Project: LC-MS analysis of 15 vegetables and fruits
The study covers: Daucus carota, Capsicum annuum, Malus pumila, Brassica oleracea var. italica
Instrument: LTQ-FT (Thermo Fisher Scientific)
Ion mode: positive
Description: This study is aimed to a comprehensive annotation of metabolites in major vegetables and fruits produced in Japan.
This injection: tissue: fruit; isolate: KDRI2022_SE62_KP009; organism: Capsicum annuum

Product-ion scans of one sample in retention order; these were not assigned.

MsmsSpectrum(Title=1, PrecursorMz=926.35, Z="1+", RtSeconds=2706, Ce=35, peaks=[(805.16,100),(803.15,82),(894.35,70),(643.15,39),(773.20,38),(893.35,31),(908.29,30),(641.89,30),(771.33,26),(892.31,26),(897.77,20),(764.33,17),(890.35,16),(804.18,16),(786.27,15),(611.17,15),(876.13,12),(889.17,12),(430.75,11),(763.49,11),(872.36,10),(608.03,10)])

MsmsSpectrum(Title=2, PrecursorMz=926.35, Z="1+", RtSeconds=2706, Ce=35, peaks=[(805.34,100),(804.25,93),(803.25,83),(894.38,77),(773.81,58),(806.29,50),(908.96,46),(895.28,33),(909.76,28),(712.39,24),(772.33,19),(611.65,18),(713.54,16),(643.09,14),(865.74,14),(672.40,14),(882.32,11),(667.78,11),(644.17,11),(627.50,11),(733.36,10),(786.30,10)])

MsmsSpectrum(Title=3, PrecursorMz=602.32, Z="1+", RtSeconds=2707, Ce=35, peaks=[(450.21,100),(468.24,23),(440.28,19),(432.21,16),(466.29,7),(414.24,6),(270.17,5),(288.09,4)])

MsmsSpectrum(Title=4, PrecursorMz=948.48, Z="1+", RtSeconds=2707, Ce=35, peaks=[(468.24,100),(450.22,20),(930.49,14),(786.51,9),(466.17,8),(785.88,2)])

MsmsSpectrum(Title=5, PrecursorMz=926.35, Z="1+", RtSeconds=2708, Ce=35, peaks=[(805.49,100),(910.02,86),(866.25,84),(896.32,80),(672.90,65),(908.69,61),(890.07,49),(874.61,49),(865.60,44),(898.96,34),(644.23,28),(755.75,24),(604.43,24),(806.57,21),(645.13,21),(804.37,21),(775.44,20),(734.43,19),(846.31,19),(706.35,18),(870.44,17),(522.64,17)])

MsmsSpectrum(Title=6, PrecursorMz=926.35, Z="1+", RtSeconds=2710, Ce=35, peaks=[(805.23,100),(894.33,71),(803.25,52),(908.26,24),(643.17,23),(897.82,19),(883.64,18),(843.54,15),(804.12,14),(773.21,13),(712.31,11),(914.33,11),(900.57,10),(626.58,10),(480.41,9),(641.08,9),(771.49,9),(907.56,9),(406.21,8),(732.24,7),(651.42,7),(786.16,7)])

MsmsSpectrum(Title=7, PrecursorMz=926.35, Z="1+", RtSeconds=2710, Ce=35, peaks=[(806.19,100),(895.24,86),(805.18,63),(804.41,47),(908.40,43),(803.37,41),(894.33,40),(772.31,29),(644.23,27),(909.33,21),(865.73,19),(774.19,18),(897.75,16),(786.24,15),(646.56,15),(712.35,15),(626.27,15),(715.42,14),(600.79,13),(798.65,13),(733.21,13),(732.37,12)])

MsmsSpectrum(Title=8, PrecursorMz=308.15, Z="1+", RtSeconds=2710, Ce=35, peaks=[(290.10,100),(291.04,33),(218.88,14),(121.90,13),(169.02,11),(273.10,4),(272.28,3),(298.84,2),(201.02,2)])

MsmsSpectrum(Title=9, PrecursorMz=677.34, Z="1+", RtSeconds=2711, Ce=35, peaks=[(661.50,100),(660.30,68),(489.20,58),(653.05,50),(666.95,49),(642.21,47),(515.42,46),(415.06,39),(410.27,34),(617.96,33),(670.02,32),(596.26,31),(474.97,29),(430.44,28),(587.76,26),(586.53,23),(484.51,21),(502.58,20),(400.13,19),(396.10,18),(604.47,18),(292.24,18)])

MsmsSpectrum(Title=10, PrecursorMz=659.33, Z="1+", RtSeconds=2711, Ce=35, peaks=[(641.14,100),(431.19,91),(403.30,42),(614.49,33),(334.41,26),(229.08,25),(355.24,24),(627.44,19),(496.30,19),(642.28,18),(316.72,18),(332.12,18),(623.42,16),(577.71,15),(538.24,14),(578.33,14),(300.23,14),(520.95,13),(564.14,13),(479.20,13),(413.11,12),(213.24,10)])

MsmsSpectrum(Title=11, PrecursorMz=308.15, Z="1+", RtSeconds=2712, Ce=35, peaks=[(290.14,100),(291.04,26),(218.91,13),(121.90,13),(168.97,10),(273.01,4),(201.04,2)])

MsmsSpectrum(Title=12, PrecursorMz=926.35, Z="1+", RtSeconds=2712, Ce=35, peaks=[(803.08,100),(893.78,76),(908.40,66),(907.24,57),(805.37,50),(732.21,49),(894.48,46),(890.89,45),(898.06,42),(643.20,38),(773.25,38),(899.19,32),(728.93,30),(399.28,27),(804.59,27),(626.41,24),(873.30,22),(771.23,21),(897.17,21),(797.51,21),(588.40,20),(872.45,19)])

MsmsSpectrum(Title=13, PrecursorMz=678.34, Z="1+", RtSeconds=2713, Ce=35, peaks=[(474.30,100),(660.54,82),(515.38,76),(637.12,73),(604.66,70),(651.39,65),(659.87,58),(540.57,54),(642.19,53),(661.31,41),(373.64,39),(502.41,34),(565.78,34),(586.80,33),(564.23,30),(624.49,28),(589.50,27),(244.84,26),(528.28,26),(587.91,25),(546.41,25),(586.15,25)])

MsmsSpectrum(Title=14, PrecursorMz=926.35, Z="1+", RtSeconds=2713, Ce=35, peaks=[(804.22,100),(895.36,75),(806.19,74),(913.19,67),(805.11,58),(909.14,53),(908.07,52),(886.81,41),(894.46,37),(796.11,36),(898.14,35),(756.29,34),(764.07,32),(890.83,30),(553.67,29),(797.66,24),(557.49,23),(865.52,22),(859.77,22),(780.83,22),(883.69,21),(607.55,20)])

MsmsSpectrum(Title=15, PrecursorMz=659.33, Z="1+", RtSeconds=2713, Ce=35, peaks=[(431.20,100),(641.24,63),(317.04,47),(640.36,43),(496.33,41),(332.12,40),(334.35,36),(403.22,36),(568.38,28),(623.38,28),(497.14,27),(528.13,24),(627.47,23),(649.72,18),(463.67,18),(300.18,18),(517.54,17),(642.85,17),(576.46,16),(619.02,14),(355.37,13),(229.01,13)])

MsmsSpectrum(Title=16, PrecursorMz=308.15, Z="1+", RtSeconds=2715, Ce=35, peaks=[(290.05,100),(291.00,35),(218.95,16),(121.92,13),(169.02,10),(273.00,4),(272.23,3)])

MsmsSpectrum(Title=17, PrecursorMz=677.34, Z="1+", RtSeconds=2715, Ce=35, peaks=[(658.97,100),(373.12,37),(583.02,29),(641.53,22),(650.15,22),(659.66,17),(656.00,17),(617.99,14),(515.66,14),(626.95,13),(656.67,12),(595.86,12),(664.82,11),(370.09,11),(572.65,10),(564.16,10),(508.99,10),(665.62,9),(609.52,9),(663.69,9),(521.01,9),(530.70,9)])

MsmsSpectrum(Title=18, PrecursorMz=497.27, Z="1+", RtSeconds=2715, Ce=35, peaks=[(460.98,100),(453.50,77),(479.24,68),(469.38,65),(443.25,63),(470.26,42),(470.90,38),(432.16,36),(373.14,35),(420.30,34),(467.22,34),(399.18,27),(333.40,27),(375.80,24),(480.42,23),(271.41,21),(350.48,20),(377.22,19),(318.27,19),(315.95,18),(456.36,17),(254.20,17)])

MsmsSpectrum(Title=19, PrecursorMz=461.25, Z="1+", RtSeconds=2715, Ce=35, peaks=[(443.23,100),(299.15,53),(281.21,38),(253.15,38),(425.32,19),(271.22,16),(186.99,11),(317.10,11),(407.28,10),(415.23,10),(184.98,8),(263.10,7),(239.01,7),(199.12,7),(159.06,6),(160.99,6),(297.22,6),(389.21,6),(225.11,6),(211.23,5),(183.04,5),(223.26,5)])

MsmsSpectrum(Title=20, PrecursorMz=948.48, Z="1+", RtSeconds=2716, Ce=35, peaks=[(468.22,100),(786.36,27),(469.31,19),(450.21,17),(787.48,15),(930.42,11),(466.21,8),(630.26,6),(931.35,4),(451.29,4),(306.19,4),(768.39,2),(631.36,2),(912.39,2)])

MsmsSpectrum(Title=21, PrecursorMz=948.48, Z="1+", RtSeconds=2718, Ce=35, peaks=[(468.23,100),(786.37,30),(450.25,17),(469.23,15),(787.49,11),(466.22,9),(930.45,8),(630.28,6),(931.41,4),(306.24,3),(451.32,2),(612.25,2)])

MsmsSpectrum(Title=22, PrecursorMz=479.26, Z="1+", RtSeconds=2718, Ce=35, peaks=[(461.15,100),(299.30,34),(281.19,30),(443.15,25),(253.04,13),(271.19,13),(425.32,13),(317.06,12),(201.07,10),(225.05,9),(189.09,6),(470.74,6),(462.33,5),(171.11,5),(228.74,5),(197.05,4),(361.39,4),(203.16,4),(345.10,4),(448.47,3),(260.79,3),(375.01,3)])

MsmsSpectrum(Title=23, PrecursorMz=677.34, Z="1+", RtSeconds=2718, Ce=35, peaks=[(373.28,100),(659.09,86),(640.98,41),(587.37,23),(645.26,22),(520.24,19),(656.49,17),(468.43,15),(530.24,15),(601.32,14),(341.16,13),(596.05,13),(621.22,12),(369.93,11),(573.34,10),(515.62,10),(612.25,10),(505.39,9),(649.42,9),(529.36,8),(605.36,8),(578.54,8)])

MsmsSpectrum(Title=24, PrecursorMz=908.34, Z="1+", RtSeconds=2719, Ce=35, peaks=[(858.38,100),(876.42,55),(890.28,44),(864.34,24),(832.43,13),(696.37,5),(670.37,5),(728.41,5),(727.47,5),(746.23,4),(668.17,4),(777.27,4),(779.00,4),(705.37,4),(585.56,3),(615.24,3),(714.28,3),(788.46,3),(792.31,3),(822.15,3),(729.57,3),(700.28,2)])

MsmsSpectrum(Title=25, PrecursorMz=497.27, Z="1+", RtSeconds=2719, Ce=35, peaks=[(479.20,100),(373.23,30),(377.14,24),(416.15,23),(407.12,20),(334.15,19),(488.26,18),(480.77,18),(281.15,18),(451.08,17),(455.31,16),(271.24,12),(467.97,10),(176.74,10),(258.22,10),(184.11,9),(349.15,9),(272.12,8),(253.05,8),(413.20,8),(254.25,8),(368.11,7)])

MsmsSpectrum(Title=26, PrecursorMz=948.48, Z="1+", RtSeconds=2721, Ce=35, peaks=[(468.23,100),(786.41,31),(450.25,17),(469.29,14),(930.44,9),(787.49,9),(466.24,8),(630.27,5),(768.45,3),(931.58,3),(306.14,3),(451.31,3),(612.26,3)])

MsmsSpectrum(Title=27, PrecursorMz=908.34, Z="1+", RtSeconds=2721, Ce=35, peaks=[(858.35,100),(890.31,36),(876.32,28),(864.34,18),(832.32,14),(746.22,7),(669.97,5),(777.07,4),(636.17,3),(696.41,2),(792.47,2),(531.43,2),(846.00,2)])

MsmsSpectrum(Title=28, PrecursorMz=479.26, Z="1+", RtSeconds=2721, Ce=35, peaks=[(461.18,100),(299.11,62),(281.15,40),(317.12,37),(443.26,35),(271.23,30),(470.85,23),(463.91,13),(171.20,13),(375.21,12),(188.92,11),(201.15,11),(199.11,10),(297.14,10),(425.18,9),(459.30,8),(156.82,8),(462.34,7),(256.56,6),(252.94,6),(448.71,5),(203.06,5)])

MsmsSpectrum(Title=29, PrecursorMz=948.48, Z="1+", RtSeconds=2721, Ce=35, peaks=[(468.18,100),(469.29,78),(787.43,45),(450.23,16),(931.44,16),(451.22,14),(786.51,12),(788.51,11),(470.34,10),(466.31,8),(630.35,5),(631.30,5),(932.48,4),(306.06,4),(769.41,3),(613.26,2),(612.27,2)])

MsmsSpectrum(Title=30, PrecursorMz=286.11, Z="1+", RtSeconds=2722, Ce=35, peaks=[(164.98,100),(268.93,53),(268.27,51),(197.00,39),(121.96,35),(164.19,27),(182.01,23),(180.92,19),(239.97,18),(150.96,14),(225.96,12),(222.10,12),(250.13,10),(118.97,9),(178.94,9),(136.94,9),(163.04,7),(199.06,5),(110.96,5),(146.96,4),(200.08,4),(223.11,3)])

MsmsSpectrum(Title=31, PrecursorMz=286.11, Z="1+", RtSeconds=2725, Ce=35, peaks=[(164.97,100),(268.85,66),(196.94,41),(268.12,37),(121.88,31),(182.00,22),(164.02,21),(240.07,20),(180.94,15),(150.91,14),(222.03,13),(226.10,13),(136.92,9),(178.96,9),(119.00,9),(250.09,8),(146.97,6),(163.16,5),(110.97,4),(223.02,4),(199.05,3),(122.92,2)])

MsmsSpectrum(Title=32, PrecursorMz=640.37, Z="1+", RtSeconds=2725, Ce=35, peaks=[(306.15,100),(622.30,14),(288.12,5),(304.24,4)])

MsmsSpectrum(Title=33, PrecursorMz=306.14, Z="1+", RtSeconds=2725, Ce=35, peaks=[(121.86,100),(217.00,32),(184.99,14),(288.15,10),(288.88,4)])

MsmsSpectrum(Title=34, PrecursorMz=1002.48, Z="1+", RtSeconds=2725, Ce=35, peaks=[(913.41,100),(705.56,94),(988.32,90),(889.64,81),(634.59,62),(711.48,54),(980.34,50),(984.32,42),(645.98,38),(468.36,37)])

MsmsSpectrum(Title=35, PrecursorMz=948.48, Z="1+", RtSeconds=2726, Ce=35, peaks=[(468.25,100),(469.27,90),(787.41,48),(931.46,20),(450.29,19),(788.44,18),(470.32,17),(451.23,14),(467.41,13),(786.54,13),(466.21,8),(631.26,6),(630.50,5),(932.47,5),(306.19,4),(769.34,3),(452.37,3),(613.37,3),(632.44,3),(612.30,2)])

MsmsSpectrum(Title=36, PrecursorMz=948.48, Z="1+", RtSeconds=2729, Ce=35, peaks=[(468.25,100),(786.43,29),(450.26,18),(930.44,12),(466.30,9),(630.43,4),(768.44,3),(306.24,3)])

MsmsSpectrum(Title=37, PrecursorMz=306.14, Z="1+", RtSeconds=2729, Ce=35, peaks=[(121.84,100),(217.08,35),(185.03,14),(288.14,9),(288.89,3),(167.01,2)])

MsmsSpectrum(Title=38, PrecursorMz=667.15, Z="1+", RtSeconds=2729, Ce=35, peaks=[(287.03,100),(535.06,58),(581.07,5),(448.97,4),(491.07,3),(419.19,2)])

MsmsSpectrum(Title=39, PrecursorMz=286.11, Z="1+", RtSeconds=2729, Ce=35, peaks=[(165.00,100),(268.21,52),(196.95,48),(269.02,46),(121.87,28),(182.02,26),(240.07,23),(164.02,20),(151.00,16),(180.97,15),(222.10,14),(226.11,12),(179.04,9),(118.99,9),(250.03,8),(137.00,7),(200.04,7),(162.91,6),(146.97,4),(223.11,4),(121.12,3),(110.85,3)])

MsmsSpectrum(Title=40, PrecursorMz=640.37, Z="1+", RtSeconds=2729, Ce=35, peaks=[(306.15,100),(622.36,15),(288.11,5),(304.20,4)])

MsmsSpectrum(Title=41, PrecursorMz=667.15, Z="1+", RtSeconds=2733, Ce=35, peaks=[(287.03,100),(535.09,63),(449.12,5),(581.10,5),(491.06,3),(517.17,2)])

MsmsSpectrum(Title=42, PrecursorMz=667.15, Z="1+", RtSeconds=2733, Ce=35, peaks=[(287.06,100),(535.10,61),(288.07,11),(536.11,10),(581.02,6),(449.12,5),(491.13,3),(419.16,2)])

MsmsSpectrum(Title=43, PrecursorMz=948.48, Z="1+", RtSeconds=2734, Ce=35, peaks=[(468.23,100),(450.32,18),(930.43,14),(786.40,12),(466.21,7),(306.12,3)])

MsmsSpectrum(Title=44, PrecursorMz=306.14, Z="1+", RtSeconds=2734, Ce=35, peaks=[(121.86,100),(216.95,38),(185.03,14),(288.18,11),(289.02,3)])

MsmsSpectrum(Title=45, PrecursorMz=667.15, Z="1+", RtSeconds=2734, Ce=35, peaks=[(287.07,100),(288.05,84),(536.08,67),(537.07,45),(289.08,28),(535.09,22),(582.04,7),(583.07,5),(450.13,5),(492.13,3),(449.04,3),(451.09,3),(420.08,2),(493.01,2)])

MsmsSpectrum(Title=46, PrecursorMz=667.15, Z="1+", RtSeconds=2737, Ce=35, peaks=[(287.07,100),(535.08,56),(581.09,6),(449.02,5),(419.20,3),(490.99,2)])

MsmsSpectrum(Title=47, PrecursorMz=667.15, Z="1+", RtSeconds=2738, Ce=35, peaks=[(287.07,100),(535.09,55),(288.08,24),(536.06,21),(581.02,5),(449.08,4),(491.09,3),(582.13,3)])

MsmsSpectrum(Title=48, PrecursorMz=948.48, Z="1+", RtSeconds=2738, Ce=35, peaks=[(468.25,100),(450.23,17),(930.42,15),(786.39,8),(466.21,7),(306.19,4),(606.44,3)])

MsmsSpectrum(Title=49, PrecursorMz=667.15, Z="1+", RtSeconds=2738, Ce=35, peaks=[(287.06,100),(537.10,84),(288.05,61),(289.07,59),(536.09,26),(535.07,15),(583.16,8),(451.19,5),(450.21,5),(493.22,4),(582.01,3),(449.02,3),(421.16,2),(519.23,2)])

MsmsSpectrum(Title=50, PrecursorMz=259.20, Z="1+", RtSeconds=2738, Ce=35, peaks=[(145.94,100),(85.84,24),(227.11,16),(199.07,8)])

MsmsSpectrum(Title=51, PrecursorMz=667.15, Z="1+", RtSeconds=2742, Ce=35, peaks=[(287.07,100),(535.09,57),(288.07,22),(536.08,21),(581.00,6),(449.00,4),(491.09,3),(419.15,3),(582.06,2)])

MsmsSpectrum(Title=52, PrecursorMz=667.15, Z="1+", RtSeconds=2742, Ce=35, peaks=[(287.08,100),(288.07,83),(536.13,68),(537.13,34),(289.08,25),(535.25,23),(582.04,6),(450.07,5),(492.11,4),(583.14,3),(420.14,3),(451.02,3),(449.10,2)])

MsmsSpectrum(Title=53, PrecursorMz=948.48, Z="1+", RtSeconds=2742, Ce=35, peaks=[(468.23,100),(450.26,18),(469.21,16),(930.47,13),(466.20,9),(786.42,6),(931.49,6),(306.18,4),(630.31,4),(787.40,2),(451.31,2)])

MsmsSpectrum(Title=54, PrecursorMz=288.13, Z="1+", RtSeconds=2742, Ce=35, peaks=[(166.97,100),(202.00,67),(270.07,57),(184.15,35),(252.04,33),(166.03,33),(271.03,28),(224.11,27),(183.00,20),(121.92,19),(199.06,9),(242.04,8),(98.88,7),(181.02,6),(165.26,5),(225.04,5),(139.04,4),(253.04,4),(235.92,3),(118.98,3),(153.99,3),(120.94,3)])

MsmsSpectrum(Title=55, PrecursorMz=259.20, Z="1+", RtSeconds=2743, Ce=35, peaks=[(145.99,100),(85.97,23),(227.05,15),(199.08,8)])

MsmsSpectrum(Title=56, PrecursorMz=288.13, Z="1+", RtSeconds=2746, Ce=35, peaks=[(166.99,100),(270.06,72),(201.97,71),(166.13,46),(184.13,42),(252.07,36),(271.07,31),(224.06,28),(182.96,24),(121.86,23),(242.05,11),(199.02,9),(98.88,7),(138.99,6),(225.01,5),(253.10,5),(165.33,5),(181.00,5),(149.05,4),(236.16,4),(228.06,3),(120.95,3)])

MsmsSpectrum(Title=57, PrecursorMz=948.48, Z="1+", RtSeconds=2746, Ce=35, peaks=[(468.23,100),(450.20,20),(930.44,18),(469.27,15),(630.28,9),(466.23,8),(931.45,7),(786.40,6),(306.14,5),(451.24,3),(787.52,2),(624.38,2),(912.37,2),(631.36,2)])

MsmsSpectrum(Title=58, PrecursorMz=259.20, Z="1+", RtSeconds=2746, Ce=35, peaks=[(145.96,100),(85.89,23),(227.02,16),(199.11,9)])

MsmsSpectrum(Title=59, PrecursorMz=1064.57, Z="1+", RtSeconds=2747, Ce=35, peaks=[(1046.52,100),(918.52,79),(306.13,59),(917.85,19),(900.51,18),(452.34,13),(592.50,11),(760.40,8),(772.56,7),(434.34,7),(610.27,6),(754.49,4),(756.48,4),(596.31,3),(614.39,2)])

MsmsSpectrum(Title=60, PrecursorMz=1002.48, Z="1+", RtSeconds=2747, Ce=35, peaks=[(696.44,100),(717.40,87),(984.29,83),(900.45,74),(978.57,69),(887.99,57),(700.18,53),(925.25,53),(721.95,44),(985.11,36),(822.54,31),(979.82,28),(980.73,25),(502.05,24),(848.33,21),(807.33,20),(869.33,19),(889.50,18),(838.47,14),(461.37,13),(870.34,11)])

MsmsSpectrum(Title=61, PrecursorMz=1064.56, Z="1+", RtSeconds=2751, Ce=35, peaks=[(918.46,100),(1046.47,76),(306.18,64),(900.49,21),(917.59,11),(452.22,11),(592.53,6),(760.32,6),(610.40,6),(772.54,6),(304.18,6),(756.50,5),(614.41,5),(434.32,5),(596.35,4),(754.46,3),(742.22,3),(450.34,3),(771.60,2)])

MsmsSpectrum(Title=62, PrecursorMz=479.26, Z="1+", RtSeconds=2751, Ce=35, peaks=[(461.26,100),(299.20,62),(443.23,47),(281.16,40),(253.15,34),(317.16,25),(462.37,20),(425.36,17),(201.16,14),(224.82,13),(263.16,11),(271.12,10),(274.89,9),(392.83,9),(161.12,8),(203.14,8),(365.11,7),(326.90,7),(219.12,7),(355.34,7),(440.11,7),(187.08,6)])

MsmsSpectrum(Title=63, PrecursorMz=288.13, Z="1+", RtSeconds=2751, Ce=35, peaks=[(167.04,100),(201.97,55),(270.08,55),(166.02,34),(184.05,33),(252.05,27),(224.04,25),(271.06,24),(121.76,24),(182.98,16),(242.05,10),(198.98,9),(180.98,6),(98.96,6),(253.10,5),(138.99,4),(165.08,3),(119.00,3),(225.09,3),(153.99,2),(228.14,2),(236.19,2)])
